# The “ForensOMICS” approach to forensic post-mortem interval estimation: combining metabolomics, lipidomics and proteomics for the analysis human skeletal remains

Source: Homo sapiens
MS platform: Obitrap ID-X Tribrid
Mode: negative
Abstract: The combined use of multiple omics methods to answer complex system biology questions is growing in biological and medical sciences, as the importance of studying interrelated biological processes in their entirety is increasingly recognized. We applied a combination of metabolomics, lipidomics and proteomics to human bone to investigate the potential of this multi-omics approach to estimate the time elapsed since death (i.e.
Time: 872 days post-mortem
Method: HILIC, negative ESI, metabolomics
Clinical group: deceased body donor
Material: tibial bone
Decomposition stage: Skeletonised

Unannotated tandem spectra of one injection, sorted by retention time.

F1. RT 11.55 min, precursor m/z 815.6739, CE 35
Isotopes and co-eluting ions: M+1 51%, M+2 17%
101.8520 14
101.9293 15
141.1828 18
241.2160 100
267.9656 21
340.7787 21
473.3369 22
483.5491 27
815.6733 72

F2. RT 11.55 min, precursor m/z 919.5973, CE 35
609.5068 4
741.6040 100
873.6996 36

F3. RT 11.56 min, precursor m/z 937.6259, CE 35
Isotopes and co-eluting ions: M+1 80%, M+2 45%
98.9212 4
116.0951 4
124.0452 4
135.0463 6
147.0146 6
184.2344 5
212.8333 5
369.0740 6
377.6523 6
452.1121 7
523.1818 6
731.8632 7
853.5691 8
892.6226 100

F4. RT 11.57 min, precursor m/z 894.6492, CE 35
146.0352 75
157.0368 74
178.0343 80
190.9872 75
286.2355 89
322.7602 90
347.3823 95
416.1164 91
663.4516 100

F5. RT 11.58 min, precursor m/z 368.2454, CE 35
61.9454 19
63.0905 23
65.0796 18
130.0693 20
143.0065 23
183.0496 23
186.8022 22
199.0445 23
200.0850 23
224.0763 67
296.0956 48
306.0714 20
324.0729 22
324.0922 100
330.3165 24

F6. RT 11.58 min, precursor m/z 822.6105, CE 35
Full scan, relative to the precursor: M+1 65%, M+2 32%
99.0823 18
115.8769 23
220.8419 30
281.2852 30
290.7347 34
299.8012 35
302.3593 30
313.8430 32
357.2150 33
522.2888 37
612.4247 34
766.7733 34
776.7447 100
786.0021 37

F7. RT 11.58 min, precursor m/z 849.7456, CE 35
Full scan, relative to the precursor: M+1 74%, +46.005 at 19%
89.8730 2
128.8397 3
186.0249 3
329.3124 4
507.0441 4
671.5298 11
713.5744 7
803.6336 12
849.7452 100

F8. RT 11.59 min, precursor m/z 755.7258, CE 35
98.9878 4
115.9307 4
121.1364 5
134.1114 5
173.1626 5
199.1690 14
207.8961 7
213.1850 11
227.2008 15
255.2309 15
269.2466 10
297.7664 6
307.6674 7
426.9083 7
577.3594 17
619.4014 7
710.9122 7
755.7252 100

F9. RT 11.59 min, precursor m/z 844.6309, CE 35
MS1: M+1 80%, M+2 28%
98.0444 35
103.9332 41
108.8572 46
118.0002 52
122.1228 42
122.8675 46
174.0445 72
185.1338 61
192.0927 60
205.2171 63
244.1895 66
434.9995 74
447.4095 71
542.9755 74
547.6660 76
627.5203 100
832.8425 79

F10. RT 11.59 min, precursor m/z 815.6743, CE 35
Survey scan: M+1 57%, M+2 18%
100.9013 29
103.0732 31
106.0621 28
111.9636 43
113.9192 35
134.9387 42
174.0071 41
182.8786 51
195.9991 45
241.2157 100
331.6711 50
394.4123 59
429.4815 70
452.0919 58
469.0486 53
750.4286 56

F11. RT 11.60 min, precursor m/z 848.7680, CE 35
103.0480 20
136.8451 25
162.8807 30
199.1901 38
204.2320 36
304.9112 50
339.8929 38
440.8868 38
602.1276 41
670.5693 100
802.6623 99

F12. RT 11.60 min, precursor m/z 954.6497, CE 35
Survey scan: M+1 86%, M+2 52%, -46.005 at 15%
660.8497 5
757.3533 4
759.5275 7
776.5454 5
777.5415 48
819.5827 26
909.6457 100

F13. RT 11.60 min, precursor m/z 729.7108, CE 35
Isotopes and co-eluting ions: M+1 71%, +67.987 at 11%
82.8959 5
95.0554 6
109.9103 5
213.1867 19
227.2012 10
241.2169 7
255.2334 24
258.2006 6
269.2484 10
320.9165 5
332.7493 6
387.7174 7
729.7161 100

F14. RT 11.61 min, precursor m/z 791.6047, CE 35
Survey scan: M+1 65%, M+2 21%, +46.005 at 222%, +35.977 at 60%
94.9834 5
95.8814 6
100.8923 6
104.0454 5
108.9264 5
166.1739 7
189.1662 7
477.6570 10
627.5189 40
655.5502 100
699.5583 12
745.3978 16
745.5986 84
755.9469 9
762.2656 10

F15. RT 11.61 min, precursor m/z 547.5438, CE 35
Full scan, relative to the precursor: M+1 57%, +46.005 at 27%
99.9257 13
173.2035 17
246.7385 12
547.5441 100

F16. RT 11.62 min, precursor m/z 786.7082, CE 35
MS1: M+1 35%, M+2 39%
103.8745 19
130.1296 25
160.8148 33
174.9543 40
239.2224 31
239.7480 31
318.2629 33
337.3270 33
337.6856 38
378.6999 37
441.7931 35
480.0474 38
512.3950 35
689.1577 37
690.3503 45
786.7141 100

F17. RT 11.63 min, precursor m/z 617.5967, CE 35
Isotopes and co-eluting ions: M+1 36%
80.9174 10
139.1183 10
164.0378 11
460.1180 13
480.2956 27
481.2986 100
571.3464 35

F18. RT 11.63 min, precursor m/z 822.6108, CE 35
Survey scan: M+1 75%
104.0602 30
128.0167 36
143.1423 40
155.9272 47
198.1860 55
232.1638 56
415.7384 57
616.8660 74
776.7437 100

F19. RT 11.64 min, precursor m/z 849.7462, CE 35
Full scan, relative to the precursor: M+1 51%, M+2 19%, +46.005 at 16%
97.1283 5
99.0571 5
122.0876 8
143.8697 7
144.0800 7
187.2312 10
234.2594 9
269.0333 12
303.0324 10
629.1960 14
671.5233 25
713.5695 13
803.6260 20
849.7468 100

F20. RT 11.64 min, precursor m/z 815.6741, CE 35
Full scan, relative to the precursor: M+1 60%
94.9385 45
132.8601 64
182.9158 73
200.9947 71
213.2188 68
241.2162 94
256.3108 82
393.7916 80
407.8171 81
437.6632 100
516.3138 97
602.8752 90
708.8433 87

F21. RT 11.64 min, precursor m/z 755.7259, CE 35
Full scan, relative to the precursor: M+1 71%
97.9655 6
141.0307 7
177.1463 7
177.7860 7
213.1843 9
224.1085 9
228.2166 7
241.2158 9
269.2474 20
303.0000 9
311.8034 9
321.8469 8
463.1484 10
528.4815 8
577.3580 16
685.4745 9
709.4541 17
737.8746 9
755.7260 100

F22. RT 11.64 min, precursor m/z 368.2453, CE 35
168.0591 32
224.0760 82
259.1978 33
282.8139 33
296.0970 88
299.8695 35
322.8604 35
324.0912 100

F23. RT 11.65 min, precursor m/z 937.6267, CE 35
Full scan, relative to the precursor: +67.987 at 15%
99.0798 4
123.9014 5
136.1380 5
147.1952 5
219.8359 7
274.8359 7
475.3729 7
583.1212 7
588.2092 8
760.5244 12
892.6229 100

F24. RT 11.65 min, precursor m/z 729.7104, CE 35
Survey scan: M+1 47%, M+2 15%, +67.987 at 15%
164.9218 6
213.1856 14
227.2022 18
250.0726 7
269.2491 7
281.2472 7
360.2143 6
581.7997 7
592.4325 8
643.6727 6
729.7160 100

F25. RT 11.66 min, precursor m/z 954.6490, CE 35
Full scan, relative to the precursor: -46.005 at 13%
121.8842 3
164.0158 4
172.0372 4
178.0073 4
273.2010 4
275.0566 5
275.9351 4
305.9304 4
326.8525 4
372.9141 5
386.8480 5
419.1820 5
465.6637 5
524.6550 6
686.8238 6
687.4827 6
777.5419 39
802.5781 6
819.5825 26
909.6453 100

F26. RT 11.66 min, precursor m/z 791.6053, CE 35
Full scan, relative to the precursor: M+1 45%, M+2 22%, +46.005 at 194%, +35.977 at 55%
93.9498 3
104.9215 5
185.9677 6
192.9717 8
287.8627 8
416.1884 8
481.3964 8
491.1892 9
627.5207 32
655.3529 8
655.5500 100
685.5690 9
699.5596 15
745.4012 14
745.6000 64

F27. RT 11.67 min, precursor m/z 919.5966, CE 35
609.5074 3
741.6041 100
873.7000 38

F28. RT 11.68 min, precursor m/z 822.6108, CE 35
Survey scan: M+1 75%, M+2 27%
118.9973 53
138.8880 62
207.8817 66
212.7931 70
237.8790 90
247.0797 74
285.9367 67
369.2679 75
376.0860 82
458.2218 77
696.6900 100
763.6324 90
794.5670 88

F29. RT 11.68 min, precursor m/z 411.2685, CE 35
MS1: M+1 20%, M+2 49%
68.0126 82
78.9183 100
110.9194 77
128.9993 72
161.1040 94
272.3385 95

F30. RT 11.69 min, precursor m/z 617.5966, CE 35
145.9651 11
304.8114 15
481.2977 100
526.7516 14
571.3477 63
587.6910 13

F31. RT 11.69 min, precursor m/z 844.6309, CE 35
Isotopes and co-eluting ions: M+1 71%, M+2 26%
104.0260 39
106.9473 42
133.8885 47
141.0030 51
159.9023 53
171.0211 62
295.0198 62
298.0598 65
308.7380 70
309.0742 63
341.3395 69
400.7365 74
627.5207 100
649.0137 87
722.8589 67

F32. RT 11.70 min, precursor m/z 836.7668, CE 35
628.5215 3
699.5577 19
700.5603 100
774.5781 4
790.6104 60
790.7635 8

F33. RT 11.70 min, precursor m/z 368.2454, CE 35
93.0922 22
138.0705 22
156.9969 29
168.8728 23
174.0314 25
224.0766 43
253.1543 27
290.2198 30
296.0974 35
324.0913 100
356.8174 22

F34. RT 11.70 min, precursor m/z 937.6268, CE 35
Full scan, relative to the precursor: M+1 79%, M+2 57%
103.9953 4
141.8752 5
153.8206 6
161.8657 7
234.2330 7
760.5257 12
876.5962 10
892.6219 100

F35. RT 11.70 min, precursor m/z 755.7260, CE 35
105.0056 5
114.9728 6
168.9765 8
241.2131 10
247.9047 10
255.2316 14
266.2743 11
373.9690 10
709.4536 21
755.7252 100

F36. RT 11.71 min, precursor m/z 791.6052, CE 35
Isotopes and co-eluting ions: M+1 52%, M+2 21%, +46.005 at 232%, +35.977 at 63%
134.0008 6
241.1680 9
270.8313 7
340.6744 8
627.5186 42
655.5505 100
699.5566 15
745.4012 18
745.6001 58

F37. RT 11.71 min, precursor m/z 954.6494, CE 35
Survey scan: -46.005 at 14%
118.0801 5
125.1505 5
161.8336 6
446.2949 7
451.0488 7
602.4606 7
778.5415 44
820.5828 31
910.6453 100

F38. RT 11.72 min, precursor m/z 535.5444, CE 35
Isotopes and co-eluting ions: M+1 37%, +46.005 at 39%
141.9919 8
237.1446 8
257.0444 8
260.1554 10
318.1624 10
535.5444 100

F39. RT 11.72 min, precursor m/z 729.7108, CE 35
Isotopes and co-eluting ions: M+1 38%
154.9504 24
446.9232 20
494.8470 22
553.8207 22
572.2361 22
729.7153 100

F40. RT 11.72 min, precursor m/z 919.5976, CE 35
609.5087 4
741.6047 100
873.7003 35
